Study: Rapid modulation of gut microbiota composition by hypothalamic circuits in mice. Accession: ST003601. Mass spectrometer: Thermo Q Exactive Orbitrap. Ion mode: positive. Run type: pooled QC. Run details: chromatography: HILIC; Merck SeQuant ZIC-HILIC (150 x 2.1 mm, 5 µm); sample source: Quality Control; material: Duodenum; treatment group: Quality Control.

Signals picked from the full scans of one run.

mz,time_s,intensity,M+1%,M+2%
246.1520,98,1.1e6,10,-
302.1706,98,7.6e5,-,-
388.2535,98,5.9e5,-,-
325.2117,98,4.4e5,-,-
344.2174,98,4.1e5,-,-
755.5600,98,3.6e5,-,-
152.1069,98,3.4e5,-,-
377.2272,98,3.1e5,-,-
360.2122,98,2.1e5,-,-
498.3280,98,2.0e5,-,-
802.6747,98,1.5e5,-,-
128.1069,98,1.1e5,-,-
187.1076,102,1.6e6,-,-
427.2910,102,1.5e6,-,-
357.1108,102,1.4e6,-,-
404.2273,102,1.1e6,-,-
256.1023,102,1.0e6,-,-
718.5803,102,8.9e5,-,-
323.0578,102,8.3e5,-,-
193.1586,102,6.6e5,-,-
401.1847,102,4.4e5,-,-
230.1649,102,3.8e5,-,-
202.1072,102,3.6e5,-,-
373.2213,102,3.1e5,35,-
400.2434,102,2.8e5,-,-
198.1123,102,2.6e5,-,-
445.2649,102,2.5e5,-,-
373.1058,102,2.4e5,-,-
229.1544,102,1.9e5,-,-
299.1386,102,1.9e5,-,-
455.2858,102,1.8e5,-,-
135.1167,102,1.7e5,-,-
387.2230,102,1.2e5,-,-
425.2754,102,1.1e5,-,-
318.1730,102,9.6e4,-,-
112.0505,102,4.3e4,-,-
542.3543,105,1.4e6,-,-
84.0807,105,1.3e6,-,-
417.2158,105,1.3e6,-,-
227.1750,105,6.6e5,-,-
